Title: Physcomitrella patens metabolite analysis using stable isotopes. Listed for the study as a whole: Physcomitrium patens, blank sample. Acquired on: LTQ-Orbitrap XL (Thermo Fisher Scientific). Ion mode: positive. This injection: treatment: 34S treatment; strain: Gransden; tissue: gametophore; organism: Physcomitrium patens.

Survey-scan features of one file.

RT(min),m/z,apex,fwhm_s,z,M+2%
0.63,171.149,1.4e5,22,-,-
0.74,113.964,9.4e4,20,1,-
0.86,171.149,1.5e5,20,-,-
0.86,172.956,8.2e4,20,-,-
1.12,154.990,8.6e4,76,-,-
1.16,171.149,1.4e5,25,-,-
1.16,110.020,1.1e5,16,-,-
1.16,113.964,7.9e4,101,-,-
1.16,172.956,7.3e4,124,-,-
1.39,110.020,8.3e4,19,-,-
1.70,171.149,1.4e5,16,-,-
1.70,110.020,7.9e4,38,-,-
2.43,171.149,1.4e5,50,-,-
2.47,110.020,4.6e4,69,-,-
2.72,176.032,2.9e4,240,-,-
2.89,204.027,6.3e4,228,-,-
2.94,171.149,1.4e5,10,-,-
3.02,171.149,1.3e5,13,-,-
3.23,276.970,2.2e4,177,-,-
3.49,171.149,1.3e5,10,-,-
3.53,250.991,2.3e4,143,-,-
3.57,180.159,1.9e4,249,-,-
3.75,158.961,1.1e5,29,-,-
3.75,233.980,2.4e4,165,1,-
3.88,171.149,1.3e5,23,-,-
4.01,230.985,2.8e4,189,-,-
4.05,158.961,9.9e4,21,-,-
4.18,268.061,2.9e4,100,1,-
4.22,249.970,2.3e4,203,-,-
4.22,262.172,2.2e4,121,-,-
4.35,154.119,4.0e4,113,1,-
4.48,279.004,3.9e4,108,-,-
4.48,113.133,1.7e4,187,-,-
4.53,191.954,3.9e4,135,-,-
4.53,209.964,2.8e4,115,-,-
4.68,125.986,1.1e5,6,-,-
4.68,272.942,9.6e4,10,1,13
4.68,282.006,8.1e4,10,1,26
4.68,129.020,8.0e4,10,-,-
4.68,123.040,7.9e4,10,-,-
4.68,158.012,7.1e4,10,-,-
4.68,187.082,6.1e4,10,1,-
4.68,200.973,6.0e4,10,-,-
4.68,145.009,5.1e4,12,-,-
4.68,218.984,4.5e4,8,-,-
4.68,192.062,4.2e4,10,-,-
4.68,304.089,4.2e4,12,-,-
4.68,240.979,3.9e4,10,-,-
4.68,169.026,3.8e4,12,-,-
4.68,141.006,3.6e4,12,-,-
4.68,228.108,3.1e4,10,-,-
4.68,174.025,3.0e4,10,-,-
4.68,283.026,2.7e4,8,-,-
4.68,170.047,2.6e4,10,-,-
4.68,209.052,2.3e4,12,-,-
4.68,337.969,2.3e4,6,-,-
4.68,151.030,2.2e4,12,-,-
4.68,215.993,2.2e4,10,-,-
4.68,130.522,2.1e4,8,-,-
4.68,198.042,2.0e4,10,-,-
4.68,202.971,1.9e4,6,-,-
4.68,201.974,1.8e4,10,-,-
4.68,151.029,1.8e4,8,-,-
4.68,157.017,1.8e4,10,-,-
4.68,151.041,1.7e4,10,-,-
4.68,202.038,1.7e4,10,-,-
4.71,255.939,1.5e5,12,1,13
4.71,304.960,1.3e5,8,1,72
4.71,132.998,1.1e5,10,1,14
4.71,167.013,1.0e5,12,-,-
4.71,267.929,6.4e4,8,-,-
4.71,296.965,6.4e4,12,1,10
4.71,126.999,6.2e4,12,1,12
4.71,105.003,5.9e4,10,-,-
4.71,157.015,5.3e4,10,-,-
4.71,308.955,5.0e4,8,-,-
4.71,114.988,4.8e4,10,-,-
4.71,239.967,4.0e4,10,-,-
4.71,258.990,3.9e4,8,1,23
4.71,170.066,3.8e4,10,-,-
4.71,281.944,3.8e4,8,-,-
4.71,171.992,3.5e4,12,-,-
4.71,151.039,3.5e4,12,-,-
4.71,126.937,2.9e4,10,-,-
4.71,290.012,2.9e4,10,-,-
4.71,102.034,2.5e4,13,-,-
4.71,283.941,2.4e4,8,1,57
4.71,167.963,2.4e4,10,-,-
4.71,294.931,2.0e4,8,-,-
4.71,296.928,1.8e4,8,-,-
4.71,146.030,1.8e4,10,-,-
4.75,122.532,3.0e4,12,-,-
4.75,364.031,1.7e4,12,-,-
4.86,244.166,1.1e5,12,1,5
4.90,199.975,7.6e4,29,1,-
4.90,158.949,2.7e4,29,-,-
4.90,209.024,1.8e4,31,-,-
4.94,227.035,4.5e4,31,-,-
4.94,279.004,3.4e4,29,-,-
4.94,268.061,3.1e4,33,-,-
4.98,154.119,3.9e4,22,-,-
4.98,118.943,1.8e4,45,-,-
4.98,276.970,1.7e4,29,-,-
5.02,250.051,7.5e4,33,-,-
5.06,212.176,1.4e5,13,1,-
5.06,147.112,4.3e4,10,-,-
5.06,153.127,2.0e4,147,-,-
5.11,262.172,2.4e4,22,-,-
5.15,130.086,2.8e4,12,-,-
5.23,164.074,1.2e5,11,-,-
5.23,166.070,7.8e4,11,-,-
5.23,201.993,6.2e4,9,-,-
5.27,102.055,2.0e4,11,-,-
5.30,391.799,1.2e5,17,-,-
5.30,352.816,1.1e5,17,-,-
5.30,307.837,1.0e5,17,-,-
5.30,268.855,8.6e4,9,-,-
5.30,140.011,7.5e4,10,-,-
5.30,429.240,6.8e4,24,1,-
5.30,202.030,5.6e4,7,-,-
5.30,436.778,5.4e4,17,-,-
5.30,280.818,5.2e4,17,-,-
5.30,477.759,4.6e4,17,-,-
5.30,225.874,4.3e4,9,-,-
5.30,543.748,3.8e4,12,-,-
5.30,112.896,3.0e4,20,-,-
5.30,459.786,2.9e4,7,-,-
5.30,282.816,2.2e4,17,-,-
5.30,575.105,2.0e4,15,-,-
5.30,606.699,1.9e4,13,-,-
5.33,475.760,1.1e5,17,-,-
5.33,643.683,8.4e4,13,-,-
5.33,561.720,7.7e4,15,-,-
5.33,290.854,6.1e4,11,-,-
5.33,520.739,6.1e4,17,-,-
5.33,206.890,5.2e4,11,-,-
5.33,604.701,5.0e4,13,-,-
5.33,645.681,4.5e4,13,-,-
5.33,678.707,4.4e4,8,-,-
5.33,393.797,4.3e4,17,-,-
5.33,201.089,4.3e4,17,-,-
5.33,772.623,4.2e4,13,-,-
5.33,762.668,4.0e4,8,-,-
5.33,930.591,4.0e4,8,-,-
5.33,905.584,4.0e4,8,-,-
5.33,846.629,3.9e4,7,-,-
5.33,594.745,3.8e4,8,-,-
5.33,510.784,3.4e4,8,-,-
5.33,364.780,3.3e4,13,-,-
5.33,287.162,3.2e4,15,-,-
5.33,426.822,3.1e4,7,-,-
5.33,616.664,3.0e4,13,-,-
5.33,856.585,2.9e4,11,-,-
5.33,774.621,2.4e4,13,-,-
5.33,618.662,2.2e4,13,-,-
5.33,850.148,2.2e4,6,-,-
5.33,848.627,2.1e4,7,-,-
5.33,942.545,2.1e4,11,-,-
5.33,858.583,1.9e4,13,-,-
5.35,156.077,1.5e5,18,-,-
5.35,744.648,1.2e5,8,-,-
5.35,997.533,1.1e5,8,1,59
5.35,276.871,1.1e5,10,-,-
5.35,360.833,1.0e5,10,-,-
5.35,661.686,9.6e4,8,1,-
5.35,227.116,8.7e4,8,-,-
5.35,1116.486,7.1e4,6,-,-
5.35,811.606,7.0e4,13,-,-
5.35,866.599,6.6e4,8,-,-
5.35,782.638,6.6e4,8,-,-
5.35,950.561,6.0e4,10,-,-
5.35,660.687,5.9e4,8,-,-
5.35,729.643,5.8e4,11,-,-
5.35,996.534,5.1e4,6,-,-
5.35,979.530,4.6e4,11,-,-
5.35,897.566,4.5e4,13,-,-
5.35,1034.524,4.4e4,6,-,-
5.35,688.662,4.4e4,13,-,-
5.35,821.622,4.3e4,8,-,-
5.35,192.910,4.2e4,12,-,-
5.35,618.706,4.2e4,8,-,-
5.35,813.604,4.2e4,13,-,-
5.35,698.676,4.2e4,10,-,-
5.35,822.621,4.1e4,6,-,-
5.35,614.715,4.1e4,8,-,-
5.35,311.077,3.9e4,10,-,-
5.35,981.527,3.9e4,11,-,-
5.35,126.921,3.5e4,11,-,-
5.35,530.754,3.5e4,10,-,-
5.35,845.092,3.3e4,8,-,-
5.35,784.587,3.3e4,11,-,-
5.35,761.131,3.3e4,9,-,-
5.35,956.053,3.1e4,6,-,-
5.35,737.661,3.1e4,8,-,-
5.35,820.623,3.1e4,6,-,-
5.35,273.136,3.0e4,15,-,-
5.35,720.149,3.0e4,10,-,-
5.35,786.585,2.9e4,13,-,-
5.35,940.547,2.8e4,11,-,-
5.35,764.666,2.7e4,7,-,-
